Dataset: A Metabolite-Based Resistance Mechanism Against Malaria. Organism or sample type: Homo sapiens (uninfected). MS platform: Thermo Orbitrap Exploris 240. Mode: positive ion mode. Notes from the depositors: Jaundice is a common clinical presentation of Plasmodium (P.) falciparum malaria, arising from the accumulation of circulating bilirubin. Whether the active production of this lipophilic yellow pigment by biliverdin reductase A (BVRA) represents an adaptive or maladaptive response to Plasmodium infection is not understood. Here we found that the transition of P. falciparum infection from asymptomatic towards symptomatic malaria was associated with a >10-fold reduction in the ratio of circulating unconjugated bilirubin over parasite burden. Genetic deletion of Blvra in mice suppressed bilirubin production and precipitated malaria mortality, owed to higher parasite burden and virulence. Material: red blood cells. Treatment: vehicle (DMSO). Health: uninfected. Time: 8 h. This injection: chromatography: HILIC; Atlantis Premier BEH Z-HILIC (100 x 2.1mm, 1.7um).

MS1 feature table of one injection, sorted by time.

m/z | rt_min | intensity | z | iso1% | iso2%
616.1753 | 0.03 | 5.5e5 | 1 | 37 | -
328.9148 | 0.04 | 1.6e5 | - | - | -
287.8883 | 0.04 | 1.4e5 | - | - | -
194.1172 | 0.10 | 1.7e5 | - | - | -
194.1172 | 0.24 | 1.8e5 | - | - | -
102.1275 | 0.29 | 5.3e5 | - | - | -
74.0981 | 0.30 | 4.5e4 | - | - | -
139.1227 | 0.32 | 3.9e5 | 1 | 9 | -
144.1381 | 0.33 | 5.0e4 | - | - | -
116.1068 | 0.35 | 8.9e4 | - | - | -
393.3384 | 0.47 | 1.1e5 | - | - | -
259.1226 | 0.53 | 7.0e4 | 1 | 20 | -
273.1383 | 0.58 | 1.4e5 | - | - | -
287.1538 | 0.59 | 7.9e4 | - | - | -
628.1937 | 0.72 | 3.6e5 | 1 | 48 | 34
707.4899 | 0.72 | 2.6e5 | 1 | 49 | -
702.2124 | 0.72 | 2.2e5 | 1 | 55 | 39
721.5055 | 0.72 | 2.2e5 | 1 | 50 | -
776.2308 | 0.72 | 1.2e5 | 1 | 56 | 51
685.4348 | 0.72 | 7.1e4 | 1 | 55 | -
554.1750 | 0.73 | 4.2e5 | 1 | 39 | -
371.1005 | 0.73 | 1.2e5 | - | - | -
463.1297 | 0.73 | 1.2e5 | - | - | -
480.1564 | 0.73 | 9.7e4 | - | - | -
448.2897 | 0.73 | 7.0e4 | - | - | -
736.5417 | 0.73 | 7.0e4 | - | - | -
701.4084 | 0.73 | 5.3e4 | - | - | -
445.1195 | 0.73 | 4.5e4 | - | - | -
750.4057 | 0.75 | 3.1e5 | 1 | 39 | 38
378.3572 | 0.75 | 2.6e5 | - | - | -
267.1716 | 0.75 | 1.0e5 | - | - | -
688.5190 | 0.75 | 8.3e4 | - | - | -
507.3680 | 0.75 | 7.7e4 | - | - | -
298.2736 | 0.75 | 6.9e4 | - | - | -
403.2323 | 0.75 | 6.4e4 | - | - | -
282.2787 | 0.75 | 5.5e4 | - | - | -
363.3099 | 0.75 | 5.4e4 | - | - | -
454.3730 | 0.75 | 5.2e4 | - | - | -
758.2204 | 0.75 | 5.1e4 | - | - | -
422.3833 | 0.75 | 4.5e4 | - | - | -
336.3104 | 0.76 | 5.1e5 | 1 | 15 | -
394.3523 | 0.76 | 4.9e5 | 1 | 23 | -
333.2994 | 0.76 | 4.7e5 | - | - | -
424.3627 | 0.76 | 3.2e5 | 1 | 23 | -
380.3365 | 0.76 | 3.0e5 | - | - | -
438.3783 | 0.76 | 2.9e5 | 1 | 24 | -
325.2005 | 0.76 | 2.2e5 | - | - | -
468.3884 | 0.76 | 2.0e5 | 1 | 25 | -
512.4148 | 0.76 | 1.8e5 | 1 | 29 | -
319.2838 | 0.76 | 1.7e5 | - | - | -
291.2526 | 0.76 | 1.5e5 | - | - | -
426.3056 | 0.76 | 1.5e5 | - | - | -
556.4408 | 0.76 | 1.3e5 | - | - | -
484.3471 | 0.76 | 1.3e5 | - | - | -
542.3887 | 0.76 | 1.3e5 | - | - | -
322.2947 | 0.76 | 1.1e5 | - | - | -
600.4671 | 0.76 | 1.1e5 | - | - | -
274.1462 | 0.76 | 9.1e4 | - | - | -
327.0076 | 0.76 | 8.5e4 | - | - | -
352.3053 | 0.76 | 8.1e4 | - | - | -
463.3422 | 0.76 | 7.9e4 | - | - | -
498.3625 | 0.76 | 7.5e4 | - | - | -
329.0047 | 0.76 | 7.2e4 | - | - | -
483.4077 | 0.76 | 7.1e4 | - | - | -
614.4829 | 0.76 | 6.9e4 | - | - | -
616.4616 | 0.76 | 6.3e4 | - | - | -
400.3052 | 0.76 | 5.5e4 | - | - | -
375.1911 | 0.76 | 5.4e4 | - | - | -
366.3206 | 0.76 | 5.3e4 | - | - | -
453.3971 | 0.76 | 5.0e4 | - | - | -
502.3155 | 0.76 | 4.7e4 | - | - | -
438.3417 | 0.76 | 4.3e4 | - | - | -
119.0833 | 0.78 | 4.5e5 | - | - | -
457.2376 | 0.78 | 4.3e5 | - | - | -
446.2529 | 0.78 | 3.8e5 | 1 | 26 | -
119.0853 | 0.78 | 3.5e5 | - | - | -
322.2583 | 0.78 | 3.5e5 | - | - | -
308.2792 | 0.78 | 3.0e5 | - | - | -
514.3152 | 0.78 | 2.9e5 | 1 | 40 | -
558.4203 | 0.78 | 2.7e5 | 1 | 34 | -
295.1172 | 0.78 | 2.6e5 | - | - | -
368.2638 | 0.78 | 2.3e5 | - | - | -
397.2004 | 0.78 | 2.3e5 | - | - | -
499.2600 | 0.78 | 2.2e5 | 1 | 33 | -
458.2527 | 0.78 | 2.2e5 | - | - | -
485.2444 | 0.78 | 2.0e5 | - | - | -
479.1626 | 0.78 | 2.0e5 | 1 | 29 | -
135.0801 | 0.78 | 1.8e5 | - | - | -
301.1544 | 0.78 | 1.7e5 | - | - | -
315.1564 | 0.78 | 1.4e5 | - | - | -
544.3625 | 0.78 | 1.4e5 | - | - | -
440.2111 | 0.78 | 1.3e5 | - | - | -
433.1991 | 0.78 | 1.2e5 | - | - | -
440.3212 | 0.78 | 1.2e5 | - | - | -
391.1859 | 0.78 | 1.2e5 | - | - | -
296.2580 | 0.78 | 1.2e5 | - | - | -
324.2011 | 0.78 | 1.1e5 | - | - | -
108.0602 | 0.78 | 1.0e5 | - | - | -
644.4933 | 0.78 | 1.0e5 | - | - | -
115.0680 | 0.78 | 9.9e4 | - | - | -
600.4264 | 0.78 | 9.4e4 | - | - | -
343.1283 | 0.78 | 7.9e4 | - | - | -
396.3313 | 0.78 | 7.8e4 | - | - | -
356.2789 | 0.78 | 7.7e4 | - | - | -
394.3159 | 0.78 | 7.5e4 | - | - | -
514.2963 | 0.78 | 6.9e4 | - | - | -
343.1648 | 0.78 | 6.6e4 | - | - | -
305.2682 | 0.78 | 6.3e4 | - | - | -
420.3313 | 0.78 | 5.7e4 | - | - | -
366.2846 | 0.78 | 5.5e4 | - | - | -
139.0500 | 0.78 | 5.4e4 | - | - | -
178.0860 | 0.79 | 4.6e5 | - | - | -
387.1796 | 0.79 | 4.0e5 | 1 | 21 | -
441.2070 | 0.79 | 4.0e5 | 1 | 28 | -
208.0965 | 0.79 | 3.0e5 | - | - | -
502.2792 | 0.79 | 2.4e5 | 1 | 36 | 75
293.1955 | 0.79 | 2.4e5 | - | - | -
310.2220 | 0.79 | 2.2e5 | - | - | -
299.1386 | 0.79 | 2.0e5 | - | - | -
382.2793 | 0.79 | 1.8e5 | - | - | -
135.0778 | 0.79 | 1.7e5 | - | - | -
299.1824 | 0.79 | 1.3e5 | - | - | -
158.1537 | 0.79 | 1.3e5 | - | - | -
476.2440 | 0.79 | 1.2e5 | - | - | -
398.2036 | 0.79 | 1.2e5 | - | - | -
311.1849 | 0.79 | 1.0e5 | - | - | -
435.2119 | 0.79 | 9.4e4 | - | - | -
338.2533 | 0.79 | 8.7e4 | - | - | -
354.2481 | 0.79 | 8.5e4 | - | - | -
450.2019 | 0.79 | 8.5e4 | - | - | -
280.2630 | 0.79 | 8.3e4 | - | - | -
452.3210 | 0.79 | 7.3e4 | - | - | -
506.1913 | 0.79 | 7.0e4 | - | - | -
286.2009 | 0.79 | 6.9e4 | - | - | -
377.3253 | 0.79 | 6.4e4 | - | - | -
198.1849 | 0.79 | 6.3e4 | - | - | -
222.1486 | 0.79 | 6.0e4 | - | - | -
330.2635 | 0.79 | 5.6e4 | - | - | -
503.3105 | 0.79 | 4.9e4 | - | - | -
625.1776 | 0.81 | 4.1e5 | 1 | 40 | 64
255.1125 | 0.81 | 3.6e5 | - | - | -
392.2176 | 0.81 | 3.0e5 | 1 | 21 | -
369.1416 | 0.81 | 2.4e5 | - | - | -
271.1074 | 0.81 | 2.2e5 | - | - | -
359.1596 | 0.81 | 2.0e5 | - | - | -
331.1284 | 0.81 | 2.0e5 | - | - | -
432.2527 | 0.81 | 1.8e5 | - | - | -
324.2376 | 0.81 | 1.7e5 | - | - | -
629.1728 | 0.81 | 1.7e5 | - | - | -
389.1702 | 0.81 | 1.6e5 | - | - | -
279.1799 | 0.81 | 1.4e5 | - | - | -
385.1155 | 0.81 | 9.6e4 | - | - | -
288.2529 | 0.81 | 8.5e4 | - | - | -
282.1697 | 0.81 | 7.8e4 | - | - | -
101.0595 | 0.81 | 7.6e4 | - | - | -
613.2650 | 0.81 | 7.3e4 | - | - | -
675.3014 | 0.81 | 7.3e4 | - | - | -
428.3210 | 0.81 | 7.0e4 | - | - | -
286.1646 | 0.81 | 6.1e4 | - | - | -
308.2426 | 0.81 | 5.9e4 | - | - | -
358.2218 | 0.81 | 5.4e4 | - | - | -
331.1647 | 0.81 | 5.2e4 | - | - | -
352.2689 | 0.81 | 4.6e4 | - | - | -
360.2374 | 0.81 | 4.3e4 | - | - | -
80.0493 | 0.82 | 5.2e5 | - | - | -
228.1955 | 0.82 | 4.3e5 | 1 | 15 | -
99.0996 | 0.82 | 4.2e5 | - | - | -
367.2684 | 0.82 | 3.1e5 | - | - | -
214.1799 | 0.82 | 2.9e5 | - | - | -
182.1537 | 0.82 | 2.7e5 | - | - | -
480.2127 | 0.82 | 2.4e5 | - | - | -
481.2171 | 0.82 | 2.0e5 | - | - | -
82.0649 | 0.82 | 1.9e5 | - | - | -
478.1963 | 0.82 | 1.6e5 | - | - | -
624.1697 | 0.82 | 1.6e5 | - | - | -
542.2491 | 0.82 | 1.5e5 | - | - | -
361.1752 | 0.82 | 1.3e5 | 1 | 37 | -
329.1127 | 0.82 | 1.1e5 | - | - | -
641.2597 | 0.82 | 1.1e5 | - | - | -
673.2856 | 0.82 | 1.1e5 | - | - | -
466.1969 | 0.82 | 9.9e4 | - | - | -
244.1540 | 0.82 | 9.7e4 | - | - | -
626.1662 | 0.82 | 9.7e4 | - | - | -
316.2114 | 0.82 | 7.5e4 | - | - | -
421.1963 | 0.82 | 7.2e4 | - | - | -
330.2271 | 0.82 | 5.7e4 | - | - | -
482.2281 | 0.82 | 4.8e4 | - | - | -
412.2900 | 0.82 | 4.3e4 | - | - | -
194.0809 | 0.84 | 4.8e5 | - | - | -
152.0704 | 0.84 | 4.7e5 | - | - | -
249.1694 | 0.84 | 4.1e5 | - | - | -
226.1799 | 0.84 | 3.5e5 | - | - | -
479.2045 | 0.84 | 3.2e5 | - | - | -
354.2846 | 0.84 | 2.3e5 | - | - | -
200.1642 | 0.84 | 2.2e5 | - | - | -
231.1588 | 0.84 | 1.7e5 | - | - | -
657.2546 | 0.84 | 1.4e5 | 1 | 44 | -
227.1275 | 0.84 | 1.1e5 | - | - | -
370.2794 | 0.84 | 1.1e5 | - | - | -
287.1386 | 0.84 | 1.1e5 | - | - | -
